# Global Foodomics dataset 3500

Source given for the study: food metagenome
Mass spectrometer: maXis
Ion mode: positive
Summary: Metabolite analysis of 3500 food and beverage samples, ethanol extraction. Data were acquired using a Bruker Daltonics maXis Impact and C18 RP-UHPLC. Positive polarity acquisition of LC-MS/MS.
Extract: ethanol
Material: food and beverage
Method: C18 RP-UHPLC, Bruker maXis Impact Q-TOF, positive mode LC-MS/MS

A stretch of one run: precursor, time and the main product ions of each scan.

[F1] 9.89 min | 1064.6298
152.0700 5
220.0358 14
448.1200 4
466.1312 7
599.5033 100
600.5067 41
601.5095 9
818.5334 15
819.5355 8
1064.6296 6

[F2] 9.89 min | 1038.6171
152.0689 5
220.0360 16
466.1329 8
573.4876 100
574.4919 38
575.4969 8
792.5155 14
793.5181 10
1002.5972 3
1038.6136 5

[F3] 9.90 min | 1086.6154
242.0180 7
290.0383 20
305.0832 7
329.0821 8
390.1365 41
470.1041 18
488.1140 100
489.1146 13
762.5057 7
1086.6078 61

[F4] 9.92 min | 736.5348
482.3084 1
575.4918 1
736.5341 100

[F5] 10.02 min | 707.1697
223.0622 6
225.0511 4
299.0648 6
301.0579 5
355.0713 9
356.0705 7
357.0665 10
360.0292 4
361.0259 6
707.1693 100

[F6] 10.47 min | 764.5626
184.0721 3
764.5651 100

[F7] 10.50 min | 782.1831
184.0702 9
299.0600 7
301.0608 6
355.0679 12
356.0696 9
357.0667 12
358.0666 8
359.0300 6
361.0258 6
782.1874 100

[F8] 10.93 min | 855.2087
223.0628 17
299.0614 29
355.0688 49
356.0716 31
357.0663 40
359.0305 18
371.1003 16
372.1026 15
373.0970 15
855.2077 100

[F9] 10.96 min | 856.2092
299.0612 15
301.0588 11
355.0699 21
356.0709 20
357.0648 23
360.0300 10
361.0274 9
371.0997 9
431.0893 9
856.2064 100

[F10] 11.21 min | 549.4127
299.2208 13
327.2514 17
349.2354 7
355.2888 11
383.3147 15
411.3484 23
433.3265 11
549.4138 100

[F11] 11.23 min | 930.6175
157.1217 3
200.1194 4
475.2899 3
621.4859 4
649.4140 3
707.4525 3
762.5040 11
763.5184 7
928.6564 3
930.6181 100

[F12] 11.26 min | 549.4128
127.1082 4
155.1448 6
271.1924 7
299.2250 12
321.2038 9
355.2859 7
439.3755 18
440.3797 6
461.3598 6
549.4132 100

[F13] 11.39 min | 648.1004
632.0823 8
632.4194 5
648.0999 100

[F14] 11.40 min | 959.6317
591.3730 4
649.4062 5
823.5405 4
903.7338 3
957.1636 3
957.6721 5
959.6404 100

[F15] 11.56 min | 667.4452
539.3533 5
651.4268 10
651.7679 10
667.4434 100

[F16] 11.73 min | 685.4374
683.4330 2
685.4354 100

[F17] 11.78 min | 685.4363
685.4355 100

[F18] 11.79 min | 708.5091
439.2066 14
495.2654 67
496.2688 23
551.3275 97
552.3301 19
577.4442 17
607.3881 100
608.3957 49
663.4536 93
664.4526 37

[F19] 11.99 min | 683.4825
90.9751 6
615.4960 100
616.5004 51
617.5015 8

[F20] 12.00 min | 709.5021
641.5129 100
642.5149 57
643.5146 13
690.4523 2
705.7987 18
706.1366 23
706.4707 16
706.7977 7
707.1422 2

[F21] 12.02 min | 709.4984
90.9760 3
641.4236 3
641.5115 100
642.5131 43
643.5182 7
690.8082 2
705.8008 18
706.1326 22
706.4694 14
706.8060 8

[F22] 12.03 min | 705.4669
87.0448 3
90.9731 4
423.7670 5
452.2798 3
641.4193 4
641.5132 100
642.5165 21
691.1335 4
703.5522 4
705.4639 71

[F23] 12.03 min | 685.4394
615.4972 57
616.5034 22
617.5076 4
683.4333 4
685.4373 100

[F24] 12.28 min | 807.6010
523.3234 12
524.3353 5
807.5988 100

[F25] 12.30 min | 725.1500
417.2423 8
685.4363 46
686.4431 24
709.4786 5
709.8070 15
710.1470 9
722.2194 8
725.1495 100

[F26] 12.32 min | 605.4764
127.1111 6
383.3167 14
411.3495 6
439.3825 8
467.4097 6
603.4340 12
605.4774 100

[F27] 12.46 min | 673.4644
327.2509 7
349.2332 8
355.2791 9
377.2683 6
383.3147 9
517.4170 6
605.4749 100
606.4790 41
607.4849 11

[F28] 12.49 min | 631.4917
95.0843 4
327.2526 5
349.2396 6
353.2684 8
409.3302 5
431.3093 4
521.4576 10
522.4612 9
543.4383 6
631.4949 100

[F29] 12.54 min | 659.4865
90.9762 5
301.2146 5
547.4736 3
591.4954 100
592.4994 35
593.5024 9
657.5080 22

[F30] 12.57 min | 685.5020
90.9749 6
617.5112 100
618.5140 42
619.5185 12
683.5229 2

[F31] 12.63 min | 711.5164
90.9756 2
643.5291 100
644.5306 40
645.5375 11
646.5369 3

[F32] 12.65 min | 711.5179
90.9756 4
643.5278 100
644.5328 45
645.5347 11

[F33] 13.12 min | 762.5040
120.9650 41
164.0083 94
439.2220 14
599.5063 43
600.5096 21
621.4857 100
622.4899 39
719.4653 55
720.4624 25
762.5063 90
